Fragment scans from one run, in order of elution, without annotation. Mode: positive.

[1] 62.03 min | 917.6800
#ProductMz abundance
271.310 19
309.297 26
325.162 19
353.166 19
435.253 13
469.528 11
470.344 15
471.455 15
527.476 18
557.693 12
579.497 16
608.419 14
649.634 11
661.591 23
664.285 16
727.841 22
754.545 21
755.743 14
772.607 14
787.862 24
811.997 35
815.456 19
821.187 26
822.325 22
829.974 19
852.664 44
854.816 12
857.881 35
861.413 17
873.262 13
882.682 53
887.419 12
889.526 15
899.566 100
900.634 47
902.531 49

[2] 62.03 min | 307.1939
#ProductMz abundance
95.086 5
121.030 12
121.102 3
149.025 100
213.057 6
265.971 5

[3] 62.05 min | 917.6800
#ProductMz abundance
313.372 14
428.098 28
470.387 46
471.338 8
531.215 10
548.143 9
581.254 18
583.518 10
613.404 11
615.351 12
630.909 17
641.388 11
655.347 25
675.780 10
687.689 10
712.933 20
735.671 17
747.693 13
750.553 18
766.842 100
769.577 10
771.630 15
789.737 9
805.696 14
822.640 24
840.893 21
843.645 30
850.215 9
852.754 87
854.108 10
859.654 10
865.389 11
882.556 42
899.478 79
900.446 43
901.363 11

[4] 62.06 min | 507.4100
#ProductMz abundance
224.964 11
235.027 4
237.236 2
252.964 12
417.394 14
435.403 30
447.490 3
448.431 5
449.381 2
453.482 6
461.411 16
462.366 100
477.341 7
489.388 14
490.404 2

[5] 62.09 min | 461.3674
#ProductMz abundance
141.115 69
148.995 14
153.848 2
155.153 50
167.112 4
289.110 100
303.275 72
307.187 43
321.316 28
335.401 3
411.491 5
443.529 5
444.527 3

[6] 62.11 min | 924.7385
#ProductMz abundance
318.819 19
435.965 14
486.223 22
507.348 40
510.315 38
557.701 49
611.418 26
614.768 38
617.717 46
644.711 59
651.118 36
663.703 42
679.941 48
683.562 46
712.708 14
728.558 10
804.709 36
812.669 88
822.280 43
836.785 55
851.548 41
861.471 45
862.710 34
865.880 46
879.579 28
884.775 100
887.724 58
889.652 60
894.217 26
906.273 56
906.924 98
907.812 47
913.169 12

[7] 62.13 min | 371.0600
#ProductMz abundance
111.077 2
128.967 10
147.013 7
160.994 2
194.968 20
203.203 2
237.024 3
241.087 9
259.056 31
269.025 2
287.005 2
294.967 12
310.920 7
328.978 100
353.158 17
355.053 66

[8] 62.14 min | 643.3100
#ProductMz abundance
195.027 4
195.995 3
267.326 32
268.301 4
269.232 11
284.343 3
328.359 2
340.055 8
341.116 6
342.145 16
349.240 3
375.390 2
389.755 2
401.342 3
449.508 3
455.427 3
470.411 2
501.106 2
510.766 3
518.513 2
524.666 2
554.486 2
555.488 4
569.467 2
579.638 4
583.530 5
584.285 3
585.690 11
607.610 3
608.529 5
611.488 4
624.770 23
625.590 64
626.321 100
635.638 4

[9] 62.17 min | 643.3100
#ProductMz abundance
191.197 4
195.084 3
197.163 2
267.307 41
268.303 10
269.289 19
285.271 3
339.840 8
341.026 11
342.106 13
370.401 3
393.216 4
397.243 5
431.999 4
455.533 3
458.948 3
505.655 3
515.753 4
520.480 3
523.541 3
558.477 3
567.654 3
583.454 5
584.640 3
585.461 4
587.484 3
588.402 3
601.564 2
607.715 9
608.497 3
613.399 4
615.656 4
624.553 18
625.601 62
626.265 100
627.182 4

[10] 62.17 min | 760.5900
#ProductMz abundance
184.075 100
314.309 15
760.587 3

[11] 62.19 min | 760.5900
#ProductMz abundance
184.050 100
281.122 5
314.381 15
429.156 2
431.312 3
503.292 6
504.101 3
505.143 4
508.080 9
574.521 2
575.876 3
592.417 5
619.743 5
660.313 4
674.074 2
716.687 2
742.591 12
743.590 8

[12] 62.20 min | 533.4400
#ProductMz abundance
90.951 38
95.087 51
97.103 60
109.102 73
111.118 63
121.103 49
122.072 40
140.996 100
167.003 67
290.147 44
306.279 46
375.058 42
454.124 36
473.747 43
475.395 60
515.555 64

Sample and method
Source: Mus musculus
MS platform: LTQ Orbitrap Velos
Preparation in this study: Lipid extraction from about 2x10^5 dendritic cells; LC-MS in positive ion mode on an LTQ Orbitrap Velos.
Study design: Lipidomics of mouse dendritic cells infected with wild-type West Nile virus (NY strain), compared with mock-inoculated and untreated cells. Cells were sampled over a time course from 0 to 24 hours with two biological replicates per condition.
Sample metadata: treatment: West Nile virus wild type (WNV-NY); time: 8 h; material: dendritic cells; method: lipidomics, positive mode, LTQ Orbitrap Velos
Data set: Mouse dendritic cell lipidome response to wild-type West Nile virus (WNV-NY)
MassIVE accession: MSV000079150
